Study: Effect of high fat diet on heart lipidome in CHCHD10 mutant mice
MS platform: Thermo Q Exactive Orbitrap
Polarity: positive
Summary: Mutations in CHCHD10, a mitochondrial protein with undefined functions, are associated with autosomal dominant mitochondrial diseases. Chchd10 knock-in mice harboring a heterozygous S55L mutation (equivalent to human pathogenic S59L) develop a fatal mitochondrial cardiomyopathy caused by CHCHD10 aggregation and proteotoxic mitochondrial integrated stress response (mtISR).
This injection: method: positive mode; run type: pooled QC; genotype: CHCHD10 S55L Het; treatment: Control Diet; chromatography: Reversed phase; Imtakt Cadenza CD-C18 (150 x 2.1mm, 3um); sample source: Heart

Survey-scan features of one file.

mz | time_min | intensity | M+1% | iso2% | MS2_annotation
513.5360 | 18.39 | 4.3e7 | 27 | 9 |
810.4966 | 18.45 | 1.5e7 | - | - |
810.5984 | 18.50 | 5.8e9 | 51 | 15 | C46H84NO8P [M+H]+
832.5796 | 18.50 | 1.4e7 | 63 | - | C46H84NO8P [M+Na]+
836.6134 | 18.54 | 4.3e8 | 55 | 16 |
794.6029 | 18.54 | 4.8e7 | 54 | - | PC O-38:5, C46H84NO7P [M+H]+
820.6184 | 18.54 | 1.8e7 | 53 | - | PC O-40:6, C48H86NO7P [M+H]+
730.5364 | 18.56 | 1.9e7 | 45 | 16 | C40H77NO8P+
818.5668 | 18.58 | 2.7e7 | 54 | 14 | C47H81NO8P+
814.5331 | 18.58 | 1.3e7 | 63 | - |
757.6201 | 18.60 | 2.3e8 | 52 | 13 | SM 38:2;O2, C43H85N2O6P [M+H]+
752.5571 | 18.60 | 4.2e7 | 51 | 13 | C43H79NO7P+
768.5520 | 18.60 | 3.6e7 | - | - |
783.6369 | 18.60 | 1.0e7 | 53 | - | SM 40:3;O2, C45H87N2O6P [M+H]+
770.6034 | 18.60 | 1.0e7 | 46 | - |
792.5517 | 18.62 | 2.7e9 | 50 | 14 | PE 40:6, C45H78NO8P [M+H]+
700.5258 | 18.62 | 5.6e7 | 42 | 11 | C39H75NO7P+
651.5333 | 18.62 | 3.4e7 | 48 | 13 |
762.5421 | 18.62 | 1.5e7 | 58 | - |
778.5718 | 18.64 | 1.6e7 | 52 | - | C43H82NNaO7P+
726.5420 | 18.67 | 3.2e7 | 47 | - | C41H76NO7P [M+H]+
814.6157 | 18.68 | 3.8e7 | - | - |
790.5573 | 18.68 | 3.5e7 | 46 | - |
818.6041 | 18.68 | 1.6e7 | 78 | - | PC O-40:7, C48H84NO7P [M+H]+
786.5990 | 18.75 | 9.5e9 | 49 | 14 | C44H85NO8P+
808.5789 | 18.81 | 2.3e7 | 64 | - |
848.6148 | 18.86 | 3.5e7 | 56 | 21 | C49H86NO8P [M+H]+
780.5499 | 18.86 | 9.7e6 | 62 | - |
750.5416 | 18.88 | 2.3e8 | 48 | 13 |
692.5206 | 18.88 | 1.3e7 | 49 | - | PE 32:0, C37H74NO8P [M+H]+
776.5574 | 18.92 | 7.3e7 | 49 | - | C45H79NO7P+
824.6139 | 18.92 | 3.2e7 | 53 | 16 | C47H86NO8P [M+H]+
718.5365 | 18.94 | 2.7e8 | 47 | 11 |
862.6294 | 18.94 | 1.9e8 | 53 | 17 | C50H88NO8P [M+H]+
796.6187 | 18.98 | 9.2e7 | 58 | 17 |
820.6189 | 18.98 | 3.7e7 | 58 | - | PC O-40:6, C48H86NO7P [M+H]+
768.5521 | 19.02 | 2.9e9 | 48 | 13 |
836.6137 | 19.02 | 1.5e9 | 55 | 17 |
627.5331 | 19.02 | 4.7e7 | 52 | 10 |
733.6198 | 19.02 | 2.7e7 | 47 | 14 | SM 36:0;O2, C41H85N2O6P [M+H]+
790.5298 | 19.02 | 1.2e7 | 46 | - |
794.5672 | 19.04 | 1.3e8 | 52 | 14 | C45H81NO8P+
748.5832 | 19.08 | 2.2e7 | 62 | 13 | C41H82NO8P [M+H]+
812.6140 | 19.10 | 2.8e9 | 52 | 15 | C46H87NO8P+
718.5728 | 19.10 | 6.7e7 | 48 | - | PC O-32:1, C40H80NO7P [M+H]+
774.5986 | 19.16 | 3.0e8 | 49 | 13 |
744.5878 | 19.16 | 2.1e8 | 39 | - |
794.6039 | 19.16 | 3.7e7 | 52 | - |
824.6135 | 19.18 | 1.9e8 | 50 | 15 | C47H86NO8P [M+H]+
745.6194 | 19.18 | 9.4e7 | 43 | 12 |
850.6290 | 19.22 | 1.3e7 | 54 | - | C49H89NO8P+
771.6071 | 19.22 | 8.7e6 | - | - |
766.5336 | 19.24 | 1.4e7 | 50 | - |
797.6538 | 19.24 | 9.9e6 | 42 | - |
744.5524 | 19.26 | 2.0e9 | 45 | 11 |
603.5338 | 19.26 | 4.2e7 | 51 | 11 | C39H71O4+
520.5079 | 19.28 | 3.5e7 | 39 | 7 | Cer 34:1;O2, C34H67NO3 [M+H-H2O]+
538.5184 | 19.28 | 2.5e7 | 42 | 9 | Cer 34:1;O2, C34H67NO3 [M+H]+
802.5726 | 19.28 | 1.1e7 | 52 | 23 |
776.5568 | 19.30 | 8.0e8 | 49 | 15 | C45H79NO7P+
720.5885 | 19.30 | 2.3e8 | 43 | 12 |
806.5672 | 19.30 | 5.4e7 | 47 | 15 | C46H81NO8P+
582.5079 | 19.30 | 9.0e6 | 32 | - |
746.6037 | 19.32 | 3.2e8 | 50 | 12 |
752.5566 | 19.32 | 2.0e8 | 52 | - |
771.6357 | 19.32 | 8.8e7 | 47 | 10 | SM 39:2;O2, C44H87N2O6P [M+H]+
658.5384 | 19.32 | 9.1e6 | 54 | 14 | C41H72NO5+
796.6189 | 19.38 | 6.8e7 | 50 | 13 |
772.6173 | 19.38 | 2.9e7 | - | - |
608.5238 | 19.38 | 1.6e7 | 43 | 12 |
610.1828 | 19.40 | 3.8e7 | 59 | 38 |
822.6342 | 19.40 | 2.0e7 | 54 | - | C48H88NO7P [M+H]+
770.6038 | 19.40 | 1.7e7 | - | - |
800.6140 | 19.42 | 6.2e8 | 50 | 14 | C45H86NO8P [M+H]+
782.5672 | 19.42 | 1.6e7 | 49 | - |
838.6293 | 19.44 | 1.0e9 | 54 | 16 |
546.5235 | 19.44 | 1.3e7 | 40 | 12 |
564.5337 | 19.44 | 1.2e7 | 41 | - |
862.6292 | 19.46 | 1.2e8 | 56 | - | C50H88NO8P [M+H]+
1187.7474 | 19.46 | 3.1e7 | 63 | 21 |
820.5827 | 19.46 | 2.5e7 | 57 | - | C47H83NO8P+
812.6136 | 19.48 | 7.9e8 | 53 | - | C46H87NO8P+
794.5673 | 19.50 | 1.2e9 | 51 | 14 | PE 40:5, C45H80NO8P [M+H]+
653.5490 | 19.50 | 1.4e7 | 48 | 14 |
816.5491 | 19.50 | 1.2e7 | 55 | 17 | C45H80NNaO8P+
779.5762 | 19.52 | 4.4e7 | 60 | 24 |
754.5699 | 19.54 | 7.0e7 | 47 | 12 |
770.5675 | 19.56 | 3.0e8 | 49 | 13 | C43H81NO8P+
864.6425 | 19.58 | 3.6e7 | 52 | - | C50H90NO8P [M+H]+
820.6191 | 19.60 | 1.6e7 | 50 | - | PC O-40:6, C48H86NO7P [M+H]+
634.5392 | 19.62 | 6.4e7 | 48 | 10 |
772.6197 | 19.62 | 4.0e7 | 45 | 9 |
732.5519 | 19.62 | 2.1e7 | 47 | - | C40H79NO8P+
663.4520 | 19.64 | 1.3e8 | 46 | 12 | Tris(2,4-di-tert-butylphenyl)phosphate, C42H63O4P [M+H]+
764.5724 | 19.64 | 5.6e7 | 53 | 17 |
782.5675 | 19.64 | 5.0e7 | 56 | 22 |
850.6291 | 19.64 | 3.6e7 | 49 | 17 | C49H89NO8P+
680.4786 | 19.64 | 2.8e7 | 46 | 13 |
750.5584 | 19.64 | 2.3e7 | 54 | - |
599.5023 | 19.64 | 1.6e7 | 34 | 9 |
676.5255 | 19.64 | 1.4e7 | 47 | 12 | C37H74NO7P [M+H]+
752.5572 | 19.66 | 3.6e8 | 48 | - |
702.5415 | 19.66 | 1.0e8 | 44 | - | C39H77NO7P+
762.5989 | 19.68 | 8.0e8 | 47 | 12 |
826.6286 | 19.68 | 3.4e7 | 55 | 21 |
788.6144 | 19.76 | 7.0e9 | 50 | 14 | C44H86NO8P [M+H]+
788.6751 | 19.80 | 2.6e7 | - | - |
759.6357 | 19.84 | 6.2e8 | 51 | 13 | C43H88N2O6P+
536.6117 | 19.84 | 1.5e7 | 42 | - |
811.6661 | 19.87 | 2.3e8 | 57 | 16 |
704.5567 | 19.87 | 1.7e7 | 52 | 12 | C39H79NO7P+
796.5825 | 19.88 | 2.1e8 | 52 | 16 |
758.5676 | 19.88 | 3.7e7 | 39 | - |
820.5822 | 19.90 | 4.5e7 | 49 | 19 | C47H83NO8P+
770.5678 | 19.93 | 7.4e7 | 44 | - | C43H81NO8P+
781.5899 | 19.93 | 1.1e7 | 26 | - |
785.6515 | 19.95 | 3.9e8 | 50 | 13 | SM 40:2;O2, C45H89N2O6P [M+H]+
728.5571 | 19.95 | 8.5e7 | 48 | 14 | C41H79NO7P+
658.5389 | 19.95 | 2.8e7 | 46 | - | DG 38:6, C41H68O5 [M+NH4]+
798.6346 | 19.97 | 1.7e7 | 58 | 9 | PC O-38:3, C46H88NO7P [M+H]+
537.5343 | 19.99 | 2.9e8 | 39 | 8 |
624.6390 | 19.99 | 2.2e7 | 48 | 10 |
684.5545 | 19.99 | 2.1e7 | 51 | - | C43H74NO5+
814.6295 | 20.01 | 1.0e9 | 51 | 14 | C46H88NO8P [M+H]+
638.6544 | 20.01 | 6.4e7 | 48 | 12 |
836.6123 | 20.03 | 2.6e7 | 49 | - | C46H88NNaO8P+
852.6449 | 20.03 | 1.3e7 | 57 | 16 |
804.5878 | 20.03 | 8.6e6 | 43 | - | C47H83NO7P+
826.6276 | 20.07 | 1.0e7 | - | - |
808.5826 | 20.09 | 1.9e7 | 41 | - | C46H83NO8P+
778.5728 | 20.11 | 1.0e8 | 50 | - |
720.5522 | 20.16 | 3.4e7 | 41 | 11 | C39H79NO8P+
746.5677 | 20.20 | 7.4e8 | 46 | 12 |
1189.7628 | 20.20 | 1.8e7 | 68 | 28 |
605.5497 | 20.20 | 1.8e7 | 42 | 10 | C39H73O4+
796.5826 | 20.22 | 4.4e7 | - | - | C45H83NO8P+
864.6450 | 20.22 | 3.9e7 | 59 | - | PC 42:5, C50H90NO8P [M+H]+
831.6924 | 20.24 | 3.4e7 | 48 | 13 |
754.5724 | 20.24 | 3.1e7 | 44 | - | C43H81NO7P+
824.6495 | 20.24 | 1.7e7 | 50 | 13 | C48H91NO7P+
776.6143 | 20.28 | 2.5e7 | 47 | - | PC 35:0, C43H86NO8P [M+H]+
840.6448 | 20.30 | 1.4e8 | 54 | 16 |
684.2011 | 20.30 | 1.1e8 | 63 | 43 |
761.6505 | 20.30 | 4.0e7 | 48 | 11 |
802.6294 | 20.32 | 3.1e8 | 50 | 15 | C45H89NO8P+
746.6021 | 20.32 | 2.1e7 | 43 | - |
634.5389 | 20.34 | 3.6e7 | 46 | 10 |
866.6592 | 20.34 | 2.0e7 | 57 | 18 |
813.6805 | 20.34 | 1.3e7 | 45 | 13 | C47H94N2O6P+
660.5546 | 20.36 | 5.6e7 | 44 | 11 | C41H74NO5+
772.6195 | 20.36 | 1.7e7 | - | - | C44H87NO7P+
549.4865 | 20.36 | 1.0e7 | 37 | 9 | C35H65O4+
756.6324 | 20.36 | 1.0e7 | 52 | 14 | HexCer 38:1;O2, C44H85NO8 [M+H]+
584.5236 | 20.38 | 3.6e7 | 41 | 8 | DG 32:1, C35H66O5 [M+NH4]+
686.5701 | 20.39 | 1.5e7 | 48 | 11 |
795.6331 | 20.39 | 9.1e6 | 50 | 11 | C44H89N2NaO6P+
773.6513 | 20.41 | 3.5e8 | 47 | 12 | SM 39:1;O2, C44H89N2O6P [M+H]+
772.5836 | 20.41 | 5.8e7 | 46 | 10 |
850.6658 | 20.43 | 8.7e6 | 54 | 15 |
804.5878 | 20.47 | 5.8e7 | 53 | - | C47H82NO7P [M+H]+
799.6665 | 20.49 | 2.7e8 | 51 | 14 | C46H92N2O6P+
748.6197 | 20.49 | 8.7e7 | 47 | 12 | PC O-34:0, C42H86NO7P [M+H]+
780.5883 | 20.49 | 8.2e7 | 52 | - | C45H83NO7P+
828.6453 | 20.51 | 2.1e7 | 53 | 16 | C47H91NO8P+
821.6483 | 20.51 | 1.1e7 | 51 | 13 | C46H91N2O6P [M+Na]+
824.6500 | 20.54 | 1.6e7 | 49 | - | C48H91NO7P+
774.6334 | 20.56 | 2.3e7 | 57 | 19 |
548.5390 | 20.58 | 9.6e7 | 42 | 8 | Cer 36:1;O2, C36H71NO3 [M+H-H2O]+
566.5496 | 20.58 | 9.2e7 | 41 | 9 | Cer 36:1;O2, C36H71NO3 [M+H]+
615.4944 | 20.58 | 4.3e7 | 41 | 8 |
575.5020 | 20.58 | 3.0e7 | 40 | 9 | C37H67O4+
588.5314 | 20.58 | 1.7e7 | 46 | 8 |
631.4685 | 20.58 | 1.2e7 | 41 | 10 |
610.5393 | 20.60 | 2.3e8 | 42 | 10 |
313.2728 | 20.60 | 1.8e7 | 21 | 1 |
636.5548 | 20.62 | 4.3e8 | 45 | 10 | DG 36:3, C39H70O5 [M+NH4]+
337.2727 | 20.62 | 2.9e7 | 24 | - | C21H37O3+
339.2884 | 20.62 | 1.8e7 | 25 | 3 |
822.5985 | 20.62 | 1.3e7 | 57 | - |
641.5097 | 20.64 | 7.2e7 | 44 | 9 | C39H70O5 [M+Na]+
601.5176 | 20.64 | 3.7e7 | 43 | 10 | C39H69O4+
619.5283 | 20.64 | 2.4e7 | 44 | 10 |
657.4838 | 20.64 | 1.9e7 | 45 | 14 |
718.6090 | 20.64 | 1.2e7 | 45 | - |
782.6029 | 20.66 | 2.3e7 | 49 | 11 |
614.5472 | 20.68 | 1.7e7 | 37 | 10 |
592.5651 | 20.70 | 8.7e7 | 42 | 9 |
574.5545 | 20.70 | 7.3e7 | 41 | 9 |
758.5675 | 20.70 | 1.3e7 | 49 | - | PC 34:2, C42H80NO8P [M+H]+
806.6034 | 20.70 | 1.2e7 | 45 | - |
798.5990 | 20.70 | 1.2e7 | 55 | - | C45H85NO8P+
760.5837 | 20.72 | 1.5e7 | - | - | C42H83NO8P+
660.5549 | 20.72 | 1.0e7 | 45 | - | DG 38:5, C41H70O5 [M+NH4]+
686.5701 | 20.74 | 1.1e7 | 48 | - | C43H72O5 [M+NH4]+
835.6635 | 20.76 | 3.9e7 | 51 | 16 | C47H93N2NaO6P+
780.5885 | 20.79 | 4.6e7 | 48 | - | C45H83NO7P+
704.5571 | 20.79 | 1.2e7 | 44 | - | C39H79NO7P+
813.6823 | 20.81 | 1.5e9 | 53 | 15 | C47H93N2O6P [M+H]+
790.6300 | 20.81 | 2.0e8 | 48 | 14 | C44H89NO8P+
730.5728 | 20.81 | 4.2e7 | 53 | - | C41H81NO7P+
816.6451 | 20.83 | 3.8e8 | 54 | 15 | PC 38:1, C46H90NO8P [M+H]+
866.6605 | 20.85 | 9.9e6 | 61 | - |
662.5706 | 20.87 | 1.6e7 | 50 | - | DG 38:4, C41H72O5 [M+NH4]+
605.5831 | 20.90 | 6.0e7 | 39 | 9 |
570.5458 | 20.90 | 1.4e7 | 44 | 9 |
787.6672 | 20.92 | 1.4e9 | 51 | 14 |
809.6487 | 20.92 | 4.6e7 | 50 | 17 |
868.6764 | 20.96 | 1.3e7 | 59 | 22 | C50H94NO8P [M+H]+
756.5883 | 20.98 | 1.0e7 | 51 | - | C43H83NO7P+
842.6608 | 21.03 | 3.4e7 | 56 | 17 | C48H92NO8P [M+H]+
686.5703 | 21.10 | 4.7e7 | 47 | - | DG 40:6, C43H72O5 [M+NH4]+
627.5338 | 21.10 | 1.5e7 | 47 | 11 | C41H71O4+
644.5601 | 21.10 | 1.2e7 | 46 | 11 | C41H74NO4+
691.5259 | 21.12 | 1.3e7 | 43 | - |
564.6433 | 21.12 | 1.0e7 | 46 | 9 |
758.2202 | 21.14 | 6.4e7 | 70 | 53 |
688.5854 | 21.14 | 2.2e7 | 46 | 11 |
662.5705 | 21.14 | 1.9e7 | 46 | 12 | DG 38:4, C41H72O5 [M+NH4]+
580.5653 | 21.14 | 1.4e7 | 39 | 9 | Cer 37:1;O2, C37H73NO3 [M+H]+
562.5550 | 21.14 | 1.3e7 | 40 | 10 | Cer 37:1;O2, C37H73NO3 [M+H-H2O]+
774.5992 | 21.18 | 2.5e7 | 49 | 14 | C43H85NO8P+
748.5837 | 21.18 | 1.5e7 | 45 | 10 |
565.5658 | 21.21 | 4.1e8 | 40 | 8 | C36H73N2O2+
666.6857 | 21.21 | 1.0e8 | 45 | 10 |
652.6702 | 21.21 | 3.8e7 | 45 | 12 |
816.7006 | 21.21 | 2.1e7 | 29 | 5 |
1130.1240 | 21.21 | 1.4e7 | 89 | 31 | C72H145N4O4+
587.5475 | 21.21 | 1.3e7 | 34 | 5 |
606.5811 | 21.23 | 1.4e7 | 43 | 12 |
588.5706 | 21.23 | 9.1e6 | 47 | 12 |
832.6621 | 21.25 | 1.2e7 | 46 | 14 |
810.6810 | 21.25 | 1.2e7 | 50 | 15 | HexCer 42:2;O2, C48H91NO8 [M+H]+
827.6981 | 21.27 | 1.6e7 | 54 | 15 |
830.6611 | 21.29 | 9.9e6 | 53 | - | C47H93NO8P+
789.6819 | 21.31 | 3.1e7 | 43 | 12 |
806.6459 | 21.33 | 1.1e7 | 50 | 23 |
823.6639 | 21.36 | 3.9e7 | 51 | 15 |
784.6647 | 21.36 | 2.0e7 | 55 | 14 | HexCer 40:1;O2, C46H89NO8 [M+H]+
801.6826 | 21.38 | 5.2e8 | 51 | 14 |
645.5436 | 21.40 | 1.9e7 | 40 | - | C41H72O5 [M+H]+
683.4994 | 21.40 | 1.1e7 | 44 | 15 |
591.4948 | 21.40 | 9.5e6 | 37 | 9 | C35H68NaO5+
662.5703 | 21.42 | 2.5e8 | 44 | - | DG 38:4, C41H72O5 [M+NH4]+
586.5395 | 21.42 | 3.9e7 | 40 | - |
667.5256 | 21.42 | 3.7e7 | 47 | - |
341.3042 | 21.42 | 1.5e7 | 21 | 2 |
551.5023 | 21.42 | 1.5e7 | 44 | 9 | C35H67O4+
688.5860 | 21.42 | 1.3e7 | 43 | 16 |
612.5551 | 21.44 | 3.5e8 | 42 | 10 | DG 34:1, C37H70O5 [M+NH4]+
577.5178 | 21.44 | 7.9e7 | 41 | 9 | C37H69O4+
617.5102 | 21.44 | 5.4e7 | 40 | 10 | C37H70NaO5+
313.2729 | 21.44 | 4.6e7 | 20 | 3 | C19H37O3+
595.5285 | 21.44 | 1.3e7 | 47 | 11 | C37H70O5 [M+H]+
633.4844 | 21.44 | 1.2e7 | 47 | 15 |
629.5492 | 21.44 | 1.1e7 | 46 | 10 | C41H73O4+
638.5705 | 21.47 | 4.8e8 | 45 | 10 | DG 36:2, C39H72O5 [M+NH4]+
339.2886 | 21.47 | 1.1e8 | 22 | 3 | C21H39O3+
603.5334 | 21.47 | 6.8e7 | 46 | 10 | C39H72O5 [M+H-H2O]+
776.6509 | 21.47 | 2.0e7 | 46 | 13 | C44H90NO7P [M+H]+
621.5438 | 21.47 | 1.6e7 | 44 | 11 |
643.5255 | 21.49 | 7.0e7 | 44 | - |
659.4996 | 21.49 | 1.6e7 | 46 | 15 |
698.2533 | 21.49 | 1.4e7 | 72 | 45 |
664.5858 | 21.59 | 4.9e7 | 45 | 12 | DG 38:3, C41H74O5 [M+NH4]+
594.5810 | 21.61 | 1.4e8 | 42 | 9 |
576.5705 | 21.61 | 1.3e8 | 42 | 9 |
646.6118 | 21.61 | 9.3e7 | 48 | 12 | C42H79NO3 [M+H]+
628.6015 | 21.61 | 6.1e7 | 45 | 11 | C42H78NO2+
616.5628 | 21.61 | 2.2e7 | 40 | 8 |
668.5936 | 21.61 | 1.6e7 | 50 | 13 | C42H79NNaO3+
818.6613 | 21.68 | 1.6e7 | 50 | 30 | PC 38:0, C46H92NO8P [M+H]+
620.5964 | 21.70 | 9.5e7 | 45 | 10 |
602.5858 | 21.70 | 6.8e7 | 45 | 10 | C40H76NO2+
844.6767 | 21.70 | 2.4e7 | 54 | 17 | C48H94NO8P [M+H]+
642.5787 | 21.70 | 1.5e7 | 48 | 10 |
688.5860 | 21.72 | 1.1e7 | 49 | - |
803.6982 | 21.72 | 9.6e6 | 53 | 13 |
832.2378 | 21.74 | 1.8e7 | 80 | 69 |
798.6802 | 21.74 | 8.8e6 | 46 | 13 | HexCer 41:1;O2, C47H91NO8 [M+H]+
815.6982 | 21.76 | 7.0e8 | 52 | 15 | C47H96N2O6P+
837.6793 | 21.76 | 4.5e7 | 55 | 16 |
870.6923 | 21.83 | 1.9e7 | 53 | 15 | C50H96NO8P [M+H]+
608.5967 | 22.00 | 3.2e7 | 43 | 9 | Cer 39:1;O2, C39H77NO3 [M+H]+
590.5862 | 22.00 | 2.3e7 | 43 | 10 | Cer 39:1;O2, C39H77NO3 [M+H-H2O]+
690.6017 | 22.00 | 1.3e7 | 48 | 12 | DG 40:4, C43H76O5 [M+NH4]+
654.5658 | 22.02 | 2.5e7 | 54 | 14 | C39H72O6 [M+NH4]+
772.2722 | 22.02 | 2.0e7 | 75 | 59 |
634.6121 | 22.07 | 6.0e7 | 46 | 11 |
616.6016 | 22.07 | 4.0e7 | 46 | 11 | C41H78NO2+
812.6956 | 22.07 | 1.5e7 | 54 | 14 | HexCer 42:1;O2, C48H93NO8 [M+H]+
656.5941 | 22.07 | 1.2e7 | 42 | 8 |
834.6775 | 22.07 | 1.0e7 | 53 | 16 |
593.5971 | 22.09 | 1.1e8 | 42 | 9 |
694.7168 | 22.09 | 3.5e7 | 50 | 12 |
592.6746 | 22.09 | 2.1e7 | 46 | 9 |
829.7137 | 22.09 | 1.8e7 | 46 | 10 |
680.7012 | 22.09 | 1.3e7 | 45 | 12 |
680.5810 | 22.14 | 2.5e7 | 48 | 11 | C41H78NO6+
671.5568 | 22.16 | 1.2e7 | 46 | 12 |
666.6016 | 22.18 | 6.3e7 | 46 | 11 |
640.5862 | 22.21 | 1.0e8 | 44 | 10 | DG 36:1, C39H74O5 [M+NH4]+
645.5414 | 22.21 | 1.8e7 | 46 | 10 |
605.5492 | 22.21 | 1.8e7 | 44 | - | C39H74O5 [M+H-H2O]+
614.5708 | 22.21 | 1.4e7 | 45 | 8 | DG 34:0, C37H72O5 [M+NH4]+
339.2885 | 22.21 | 1.3e7 | 25 | - | C21H39O3+
341.3042 | 22.21 | 1.1e7 | 26 | 3 |
648.6273 | 22.25 | 1.8e8 | 48 | 11 | Cer 42:2;O2, C42H81NO3 [M+H]+
630.6170 | 22.25 | 1.2e8 | 45 | 11 | Cer 42:2;O2, C42H81NO3 [M+H-H2O]+
670.6091 | 22.25 | 2.8e7 | 47 | 12 | C42H81NNaO3+
581.5494 | 22.25 | 1.6e7 | 44 | 12 |
563.5387 | 22.25 | 1.3e7 | 44 | 9 |
644.5937 | 22.30 | 2.0e7 | 42 | 9 | C40H79NNaO3+
872.7078 | 22.30 | 1.3e7 | 61 | 21 | C50H98NO8P [M+H]+
846.6924 | 22.30 | 8.9e6 | 57 | 16 | C48H96NO8P [M+H]+
622.6121 | 22.32 | 1.7e8 | 45 | 10 | Cer 40:1;O2, C40H79NO3 [M+H]+
604.6015 | 22.32 | 1.4e8 | 44 | 9 | Cer 40:1;O2, C40H79NO3 [M+H-H2O]+
788.6141 | 22.32 | 1.0e7 | 53 | - |
846.2905 | 22.36 | 1.7e7 | 80 | 70 |
744.5907 | 22.43 | 3.3e7 | 54 | 15 |
727.5643 | 22.43 | 1.9e7 | 56 | 16 |
597.4867 | 22.48 | 9.7e6 | 49 | - |
904.7577 | 22.48 | 8.9e6 | 60 | - | C55H98O8 [M+NH4]+
647.5019 | 22.51 | 3.0e7 | 45 | - |
814.6689 | 22.53 | 7.0e8 | 59 | 19 |
624.6277 | 22.53 | 1.3e7 | 42 | 9 | C40H82NO3+
636.6275 | 22.57 | 1.6e8 | 46 | 11 | Cer 41:1;O2, C41H81NO3 [M+H]+
618.6170 | 22.57 | 1.1e8 | 45 | 10 | Cer 41:1;O2, C41H81NO3 [M+H-H2O]+
623.5021 | 22.59 | 1.3e7 | 49 | - |
647.4582 | 22.59 | 9.4e6 | 47 | 12 |
682.5964 | 22.62 | 8.1e7 | 47 | 13 | TG 38:1, C41H76O6 [M+NH4]+
708.6118 | 22.62 | 3.5e7 | 49 | 13 | TG 40:2, C43H78O6 [M+NH4]+
656.5808 | 22.62 | 2.5e7 | 43 | 11 | C39H74O6 [M+NH4]+
573.4867 | 22.62 | 2.2e7 | 40 | - |
920.3093 | 22.64 | 1.1e7 | 91 | 75 |
599.5024 | 22.69 | 5.2e8 | 43 | - |
694.6327 | 22.69 | 1.0e7 | 44 | 13 |
668.6171 | 22.73 | 1.3e7 | 42 | 9 | DG 38:1, C41H78O5 [M+NH4]+
625.5176 | 22.76 | 5.3e7 | 45 | - |
650.6430 | 22.80 | 1.5e8 | 47 | 11 |
632.6325 | 22.80 | 9.3e7 | 46 | 11 | Cer 42:1;O2, C42H83NO3 [M+H-H2O]+
601.5172 | 22.90 | 2.0e8 | 40 | - |
627.5332 | 22.94 | 1.5e7 | 48 | - |
710.6276 | 23.02 | 5.4e7 | 49 | 14 | TG 40:1, C43H80O6 [M+NH4]+
736.6430 | 23.02 | 2.3e7 | 50 | 16 |
684.6120 | 23.02 | 1.8e7 | 45 | 13 | TG 38:0, C41H78O6 [M+NH4]+
575.5023 | 23.07 | 1.2e7 | 42 | - | C37H67O4+
812.6528 | 23.13 | 2.4e9 | 61 | 19 |
795.6270 | 23.13 | 9.7e8 | 60 | 18 |
882.7306 | 23.13 | 6.9e7 | 69 | 23 |
855.6800 | 23.13 | 2.8e7 | 58 | 19 |
713.5487 | 23.13 | 2.6e7 | 59 | 13 |
839.6637 | 23.13 | 2.1e7 | 44 | - |
645.4862 | 23.13 | 2.0e7 | 50 | - |
603.4393 | 23.13 | 1.9e7 | 44 | 11 |
535.3770 | 23.13 | 1.7e7 | 40 | - |
467.3145 | 23.13 | 1.6e7 | 29 | - | C30H43O4+
577.4241 | 23.13 | 1.5e7 | 37 | 11 | C38H57O4+
854.7013 | 23.13 | 1.3e7 | - | - |
896.7459 | 23.13 | 1.3e7 | 74 | 35 |
591.4396 | 23.13 | 1.2e7 | 38 | - |
671.5016 | 23.13 | 1.2e7 | 49 | 16 |
509.3617 | 23.13 | 1.1e7 | 40 | - | C33H49O4+
523.3771 | 23.13 | 1.0e7 | 36 | - |
455.3144 | 23.13 | 1.0e7 | 29 | - |
399.2520 | 23.13 | 9.2e6 | 29 | - | C25H35O4+
868.7150 | 23.15 | 1.4e7 | 61 | 26 |
659.5015 | 23.15 | 9.5e6 | 50 | 13 |
441.2989 | 23.15 | 9.0e6 | 29 | - | C28H41O4+
603.5335 | 23.27 | 2.9e7 | 41 | 9 |
764.6745 | 23.33 | 3.2e7 | 55 | - |
738.6589 | 23.33 | 2.7e7 | 56 | - |
790.6902 | 23.35 | 2.7e7 | 54 | - | TG 46:3, C49H88O6 [M+NH4]+
890.7783 | 23.38 | 1.1e7 | 62 | - | C55H104NO7+
1008.8334 | 23.38 | 8.7e6 | 68 | - |
816.7055 | 23.43 | 2.6e7 | 58 | - |
577.5181 | 23.43 | 2.5e7 | 43 | 9 | C37H69O4+
842.7211 | 23.45 | 2.6e7 | 60 | - | TG 50:5, C53H92O6 [M+NH4]+
892.7368 | 23.47 | 1.0e7 | 60 | - | C57H98NO6+
868.7368 | 23.49 | 2.3e7 | 63 | - |
918.7523 | 23.49 | 1.3e7 | 65 | - | C59H100NO6+
798.6740 | 23.52 | 1.1e7 | 65 | 19 |
944.7676 | 23.54 | 2.2e7 | 69 | - | TG 58:10, C61H98O6 [M+NH4]+
880.7152 | 23.63 | 4.2e8 | 66 | 22 |
792.7054 | 23.63 | 1.3e8 | 57 | 16 |
863.6890 | 23.63 | 1.2e8 | 64 | 20 |
766.6899 | 23.63 | 5.7e7 | 55 | - | TG 44:1, C47H88O6 [M+NH4]+
740.6742 | 23.63 | 1.0e7 | 54 | 17 |
818.7209 | 23.65 | 1.9e8 | 58 | 17 |
970.7826 | 23.67 | 1.9e7 | 70 | - | C63H104NO6+
844.7365 | 23.72 | 2.2e8 | 57 | - | TG 50:4, C53H94O6 [M+NH4]+
896.7672 | 23.74 | 2.3e8 | 63 | - | TG 54:6, C57H98O6 [M+NH4]+
870.7520 | 23.74 | 1.9e8 | 62 | - | TG 52:5, C55H96O6 [M+NH4]+
894.7519 | 23.74 | 5.3e7 | 61 | - |
920.7674 | 23.79 | 1.1e8 | 66 | - |
946.7827 | 23.79 | 1.0e8 | 67 | - |
832.7368 | 23.84 | 1.9e7 | 56 | - | C52H98NO6+
806.7213 | 23.84 | 1.4e7 | 57 | - | TG 47:2, C50H92O6 [M+NH4]+
858.7523 | 23.84 | 1.3e7 | 60 | 22 | TG 51:4, C54H96O6 [M+NH4]+
972.7981 | 23.88 | 2.4e7 | 76 | - | C63H106NO6+
998.8129 | 23.88 | 1.1e7 | 77 | - | C65H108NO6+
